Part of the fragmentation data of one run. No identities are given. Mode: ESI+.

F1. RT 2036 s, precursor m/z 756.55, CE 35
496.24   999
500.47   917
601.60   722
727.85   682
478.28   524
600.45   522
417.03   268
501.11   242
738.22   186
530.30   177
593.99   158
324.34   157
505.39   155
658.32   144
403.54   138
615.55   131
396.10   103
304.95   93

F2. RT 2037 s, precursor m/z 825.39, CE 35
751.03   999
745.26   868
807.59   679
777.84   456
779.68   354
570.80   329
808.36   303
500.75   299
680.74   292
610.29   284
471.63   265
478.95   227
573.93   208
802.16   207
303.22   206
569.42   182
534.89   177
264.95   177

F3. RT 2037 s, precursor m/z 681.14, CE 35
329.08   999
314.14   181
359.08   58

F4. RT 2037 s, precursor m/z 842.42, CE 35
796.51   999
822.56   938
731.16   706
680.36   487
770.05   428
598.58   427
673.81   319
818.93   318
587.11   298
761.23   290
553.32   255
711.31   245
748.31   244
453.00   232
744.09   215
788.93   206
502.66   202
586.20   173

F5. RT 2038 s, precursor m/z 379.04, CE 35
310.94   999
310.07   409

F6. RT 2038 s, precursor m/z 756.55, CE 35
500.40   999
496.38   571
696.91   549
478.45   539
600.50   418
551.31   329
584.48   308
311.46   173
582.19   166
640.43   162
573.56   153
613.31   132
502.48   122
597.37   120
609.37   105
426.95   98
413.04   91
602.07   82

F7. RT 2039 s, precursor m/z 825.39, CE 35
553.28   999
500.42   257
722.24   235
756.64   229
811.20   227
806.89   224
441.19   191
779.73   176
452.90   176
738.87   126
492.20   108
569.25   88
478.07   86
509.76   85
711.28   81
751.64   78
749.34   69
684.60   69

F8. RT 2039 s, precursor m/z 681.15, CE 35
329.08   999
314.20   164
359.12   128
353.11   50

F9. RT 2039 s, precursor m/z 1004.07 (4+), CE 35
894.86   999
1114.03   983
898.31   233
1818.03   134

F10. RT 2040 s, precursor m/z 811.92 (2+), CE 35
737.42   999
680.94   470
736.65   359
788.80   252
680.19   243
1166.52   140
1165.53   140
723.51   121
794.30   93
666.82   88
1066.48   77
1223.57   74
1222.65   70
666.09   66
722.69   59
728.63   57
793.64   56
1164.49   52

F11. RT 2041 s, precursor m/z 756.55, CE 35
500.35   999
496.41   889
689.24   557
710.35   500
601.53   322
615.28   267
478.26   217
599.25   197
594.27   152
600.56   152
518.18   131
477.39   111
492.27   105
481.20   93
669.46   90
499.46   81
723.92   75

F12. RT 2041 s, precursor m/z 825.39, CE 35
553.44   999
559.56   879
751.63   531
810.82   411
551.99   375
681.35   373
744.64   366
762.38   332
500.68   319
483.48   305
807.59   267
600.23   262
734.17   250
662.20   206
645.51   200
441.38   185
686.91   168
655.30   155

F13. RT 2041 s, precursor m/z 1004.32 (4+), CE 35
1114.21   999
1112.52   609
815.90   486
930.46   348
1096.58   345
747.87   248
754.79   223
740.20   153
741.68   72

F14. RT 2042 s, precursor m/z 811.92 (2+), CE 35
737.29   999
680.98   505
788.92   301
736.60   281
680.10   274
737.97   245
794.02   149
723.46   148
1165.48   136
1166.51   123
666.82   105
666.09   95
1066.63   84
722.56   68
1223.57   64
728.88   61
1164.43   58
1167.57   54

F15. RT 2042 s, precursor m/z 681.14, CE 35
329.12   999
314.05   175
359.08   175
353.01   43

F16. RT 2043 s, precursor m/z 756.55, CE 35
500.23   999
496.33   749
600.59   656
478.39   225
399.29   170
741.11   143
710.14   137
573.65   128
674.31   121
518.18   116
711.20   96
644.30   92
396.07   62
501.06   59
694.70   56
235.66   47
601.31   44

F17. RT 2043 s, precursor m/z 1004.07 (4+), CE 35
1241.44   999
986.32   946
1101.49   670
838.02   543
815.50   434
1136.61   388
757.92   357
958.55   346
793.57   343
866.78   332
823.54   331
1192.89   319
1141.99   310
1204.20   290
908.12   288
1161.64   262
1556.84   257
749.06   235

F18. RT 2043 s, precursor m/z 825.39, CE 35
553.37   999
779.28   412
609.36   344
733.33   233
612.91   174
421.44   168
744.28   161
569.28   114
501.20   105
478.84   96
735.07   92
715.64   87
344.31   82
808.59   79
751.41   79
794.05   70
720.64   60
451.25   51

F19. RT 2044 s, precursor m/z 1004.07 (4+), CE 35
988.71   999
725.32   502
748.29   368

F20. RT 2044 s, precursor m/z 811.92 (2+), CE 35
737.51   999
736.83   604
680.64   519
788.94   263
1166.54   176
723.22   159
666.92   144
1165.57   115
1164.62   96
794.42   88
679.69   83
681.39   82
1223.57   80
1067.56   70
666.09   63
1066.45   60
1167.64   49
728.81   48

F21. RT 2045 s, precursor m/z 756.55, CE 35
496.62   999
494.34   602
500.28   585
609.33   567
478.41   475
708.52   280
615.77   240
517.98   190
324.37   185
398.27   170
601.50   152
425.35   141
600.61   131
337.36   111

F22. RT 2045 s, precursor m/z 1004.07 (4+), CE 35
984.20   999
1055.09   663
966.30   652
1094.73   648
842.27   613
766.76   491
1241.88   456
469.74   414
308.05   369
824.38   334
767.42   312
798.12   255
1050.63   248
957.94   216
986.35   216
680.49   188
1136.48   172
987.06   117

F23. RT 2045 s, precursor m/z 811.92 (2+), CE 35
737.44   999
680.76   391
736.67   293
788.79   205
680.15   197
666.82   165
1165.68   131
1166.57   112
723.35   110
794.20   96
681.43   80
1223.59   79
1164.66   65
1067.42   57
728.58   53
789.65   46
1066.43   44

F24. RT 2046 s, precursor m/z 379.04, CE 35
310.99   999
310.01   319

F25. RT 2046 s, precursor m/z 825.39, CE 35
751.57   999
807.72   943
587.77   723
500.45   723
573.61   636
779.74   587
752.87   583
791.48   582
781.41   515
803.52   450
478.49   319
501.50   279
503.17   275
778.20   265
408.36   264
585.28   264
546.52   200
755.29   191

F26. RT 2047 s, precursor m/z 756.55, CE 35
600.71   999
500.32   739
496.35   619
478.36   274
518.49   246
495.65   200
477.02   197
573.41   155
615.33   93
558.15   93
441.35   70
738.31   69
580.40   64
601.86   62
627.17   53
593.97   51
691.37   51
720.26   45

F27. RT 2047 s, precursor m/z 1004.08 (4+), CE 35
894.53   999
1088.44   840
749.83   450
1050.47   401
986.33   398
957.38   340
877.71   246
1105.05   172

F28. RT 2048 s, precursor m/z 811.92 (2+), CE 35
737.09   999
680.93   427
680.17   221
788.77   184
737.88   162
723.13   144
666.53   125
1166.60   124
1165.56   107
794.48   78
793.71   63
789.40   61
1164.47   52
1066.45   50
1223.62   48
728.51   48
1067.50   43
1222.58   42

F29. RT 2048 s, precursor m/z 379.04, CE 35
310.96   999
310.05   378

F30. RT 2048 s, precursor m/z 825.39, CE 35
800.41   999
553.26   981
501.47   846
500.60   585
779.64   405
807.21   329
785.38   278
568.32   274
297.21   242
509.00   204
565.28   180
479.30   170
518.26   148
395.12   147
791.47   136
339.49   128
299.37   125
346.36   114

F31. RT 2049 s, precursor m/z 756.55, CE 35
478.48   999
500.39   612
496.78   372
496.13   299
571.01   260
518.28   255
609.18   220
339.20   195
480.37   173
587.28   169
703.42   165
329.82   141
730.99   106
573.26   93
419.77   85

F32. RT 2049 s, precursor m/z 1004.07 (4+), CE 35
1170.15   999
1161.73   702
1132.32   302
884.50   258
958.30   227
923.47   193
308.23   177
986.24   126
591.34   113
1106.54   106
904.98   96
1530.75   72
824.11   66
960.20   66

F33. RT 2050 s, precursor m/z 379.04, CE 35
310.95   999
310.01   330

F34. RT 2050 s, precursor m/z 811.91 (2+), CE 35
737.33   999
681.02   528
736.68   410
738.08   317
680.25   309
789.02   295
723.27   228
1166.55   201
1165.54   140
666.98   123
793.94   115
1223.60   109
1066.39   105
666.14   97
728.32   78
1067.55   76
1222.68   65
1167.54   58

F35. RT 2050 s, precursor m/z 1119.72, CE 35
1101.12   999
459.26   982
1056.62   778
601.36   547
1083.23   426
777.46   356
929.20   261
812.37   152

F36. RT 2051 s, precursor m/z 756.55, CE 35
496.43   999
500.32   954
599.92   737
600.59   724
478.50   522
587.61   372
639.92   273
724.16   245
601.45   236
382.98   231
610.41   221
518.46   212
675.29   188
632.25   182
337.47   166
635.16   160
492.38   111
709.94   81

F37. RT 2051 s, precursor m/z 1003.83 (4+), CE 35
1193.81   999
1050.12   929
624.20   572
1075.56   495
989.36   441
933.51   412
360.86   412
968.17   331
680.49   318
571.84   282

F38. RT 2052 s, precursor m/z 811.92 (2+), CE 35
737.50   999
680.93   601
736.75   490
788.88   294
680.16   289
1166.49   167
666.97   155
723.49   154
1165.50   134
794.38   112
1223.60   94
793.75   84
666.09   81
1067.45   68
728.61   67
1066.45   66
722.72   61
1164.54   50

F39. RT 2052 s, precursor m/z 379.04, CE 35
311.06   999
310.00   330

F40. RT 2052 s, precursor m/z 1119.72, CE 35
957.25   999
972.41   632
632.40   425
464.31   407
522.46   335
650.33   225

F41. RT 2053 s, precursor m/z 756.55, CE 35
500.31   999
496.41   377
736.20   285
329.16   209
492.61   207
512.44   112
666.41   109
335.34   97
478.22   88
594.48   85
600.17   72
600.81   58
710.03   55

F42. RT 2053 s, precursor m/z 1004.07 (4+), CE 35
986.77   999
334.04   884
987.64   837
1663.60   616
695.14   536
620.22   475
344.20   465
758.62   450
571.39   260
842.10   145

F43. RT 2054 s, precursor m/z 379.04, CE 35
310.98   999
309.98   327

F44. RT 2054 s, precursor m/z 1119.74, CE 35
942.78   999
1073.35   962
650.47   939
972.47   774
621.25   608
812.11   436
602.54   318
932.52   295
679.56   250
957.67   203
1101.24   194

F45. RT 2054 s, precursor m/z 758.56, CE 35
502.73   999
573.39   921
500.57   581
498.19   425
711.93   395
581.69   343
455.08   322
745.30   307
493.04   305
611.54   283
429.01   277
437.28   261
480.35   254
715.12   252
722.81   235
667.87   231
390.11   224
520.52   187

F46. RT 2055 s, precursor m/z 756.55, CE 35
500.20   999
496.22   209
637.58   165
658.25   149
478.18   138
333.16   131
552.28   128
601.76   120
573.61   120
600.36   112
609.20   64

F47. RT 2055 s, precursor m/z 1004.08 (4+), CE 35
842.31   999
954.13   540
720.32   378
881.82   354
433.38   251
339.18   228
1841.19   149

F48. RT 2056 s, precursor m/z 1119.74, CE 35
812.51   999
957.21   737
972.38   624
755.43   540
1076.56   519
841.28   454
650.34   424
835.77   373
1101.13   339
988.38   255
1101.78   206
483.25   176

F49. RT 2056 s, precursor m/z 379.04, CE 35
310.97   999
309.98   314

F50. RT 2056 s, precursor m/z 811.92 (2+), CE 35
737.46   999
680.58   574
736.67   307
788.94   204
1166.50   148
723.14   139
794.03   137
1165.57   105
666.99   101
681.43   98
666.21   83
1223.58   68
728.56   59
1067.44   58
1222.59   57
1164.55   55
1066.53   47
723.95   41

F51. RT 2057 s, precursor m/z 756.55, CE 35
496.23   999
710.05   699
658.52   324
478.53   316
357.09   199
500.42   181
584.32   137
453.54   127
522.36   125
528.61   121
463.42   121
277.30   112
601.31   101
520.33   98
682.44   84
609.25   76
705.85   57
518.44   54

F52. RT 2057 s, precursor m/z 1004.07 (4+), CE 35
1235.39   999
875.12   845
1092.02   843
987.05   778
641.50   559
1395.23   546
1275.81   522
646.01   397
628.25   354
842.20   176
601.23   161
711.89   145
346.91   117
903.31   84

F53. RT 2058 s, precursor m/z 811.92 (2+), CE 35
737.45   999
680.54   711
736.65   320
788.92   246
723.17   193
1166.51   159
1165.50   155
666.98   132
681.41   126
1223.60   104
793.91   82
1067.55   78
728.48   73
666.20   72
1164.52   70
1066.52   54
794.76   43

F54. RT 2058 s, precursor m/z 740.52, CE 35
599.35   999

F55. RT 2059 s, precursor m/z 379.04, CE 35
310.95   999
310.00   293

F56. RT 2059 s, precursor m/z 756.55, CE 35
518.36   999
496.29   975
738.34   808
441.69   765
500.35   754
477.92   724
571.55   485
385.18   479
313.92   444
709.96   436
631.03   427
586.32   410
573.60   367
684.63   293
600.43   255
695.93   227
601.46   207
219.32   199

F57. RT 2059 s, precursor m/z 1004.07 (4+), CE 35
907.67   999
1404.15   942
324.88   650
1100.32   603
986.02   588
693.23   540
890.91   523
958.00   481
910.86   278
875.66   168
1037.46   101

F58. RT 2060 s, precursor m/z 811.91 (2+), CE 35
737.32   999
680.99   446
736.67   429
680.30   329
737.95   318
1166.52   204
788.82   188
793.97   179
723.55   140
666.74   126
1165.53   120
728.24   103
1164.52   90
1223.53   83
1067.45   82
789.54   79
1066.49   72
722.67   69

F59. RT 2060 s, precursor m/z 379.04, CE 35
311.00   999
310.14   440

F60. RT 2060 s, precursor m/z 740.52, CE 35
599.41   999

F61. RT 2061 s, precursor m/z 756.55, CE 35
500.33   999
496.39   486
600.69   400
738.53   294
478.09   226
215.65   200
737.61   180
536.41   179
338.44   166
250.86   149
520.19   127
601.37   113
518.35   109
710.05   80
736.43   59
692.09   55
615.43   41

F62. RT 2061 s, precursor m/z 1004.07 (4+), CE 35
1043.49   999
767.13   620
364.03   366
986.51   296
842.34   248

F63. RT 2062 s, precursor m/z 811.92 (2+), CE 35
737.30   999
680.94   621
736.68   487
737.97   284
788.77   282
680.13   246
1166.56   202
794.13   163
667.06   151
723.54   150
1165.63   136
722.84   102
1223.50   100
666.16   93
728.48   86
789.44   74
1066.47   69
1067.49   67

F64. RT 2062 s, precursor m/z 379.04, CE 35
310.97   999
309.99   315

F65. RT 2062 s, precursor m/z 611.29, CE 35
450.30   999
399.28   859
449.18   746
398.17   548
579.27   442
397.18   392
448.20   177
438.21   127
366.26   122
437.27   121
195.16   111
367.24   103
369.21   75
365.33   72
370.14   69
196.17   67
578.40   66
237.21   64

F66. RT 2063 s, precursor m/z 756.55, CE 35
478.36   999
609.40   935
500.24   665
496.27   579
564.43   443
599.62   178
601.22   171
410.16   147
693.08   137
600.54   131
711.95   108
492.75   101
519.22   101
594.30   85
575.37   72
553.41   60
671.55   57

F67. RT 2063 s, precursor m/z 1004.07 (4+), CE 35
984.87   999
944.60   839
1142.65   811
1241.09   765
772.32   656
1171.07   606
865.92   524
1064.62   482
725.73   477
907.56   477
710.32   430
950.26   421
1161.70   420
1857.89   358
806.70   317
1143.33   307
753.40   297
707.38   292

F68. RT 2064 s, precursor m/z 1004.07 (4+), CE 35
611.17   999
958.57   836
588.41   246

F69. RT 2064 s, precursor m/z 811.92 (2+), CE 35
737.39   999
681.01   350
680.24   340
789.00   269
736.47   244
1166.55   139
723.28   122
1165.57   118
794.01   111
667.03   90
666.06   61
1066.53   53
728.08   53
1223.55   52
1222.62   50
1164.54   44
1067.51   43
1167.63   42

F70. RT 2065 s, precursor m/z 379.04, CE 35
310.99   999
309.97   309

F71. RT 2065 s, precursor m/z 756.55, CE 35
496.23   999
462.77   743
500.08   633
408.34   488
518.17   432
709.97   425
478.28   367
601.51   356
680.70   345
600.64   328
440.99   287
413.95   267
506.65   257
697.18   172
573.58   128
720.29   109
560.21   108
500.76   103

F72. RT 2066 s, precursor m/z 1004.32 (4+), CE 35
1112.75   999
907.20   527
1048.40   355
1101.10   280
759.96   246
680.49   219
688.17   204
986.31   202
1292.77   159
570.59   128
644.92   72

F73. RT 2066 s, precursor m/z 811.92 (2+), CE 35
737.47   999
680.91   578
736.64   258
788.83   256
680.11   222
1166.51   183
723.11   151
666.99   150
1165.58   143
794.16   130
1164.64   91
1223.62   67
1066.53   63
728.64   59
1222.58   56
789.58   54

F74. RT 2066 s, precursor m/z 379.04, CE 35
311.03   999
310.13   455

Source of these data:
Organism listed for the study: Spinacia oleracea
MS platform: LTQ-FT (Thermo Fisher Scientific)
Sample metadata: cultivar: Wasesaradaakari; tissue: leaf; organism: Spinacia oleracea
Data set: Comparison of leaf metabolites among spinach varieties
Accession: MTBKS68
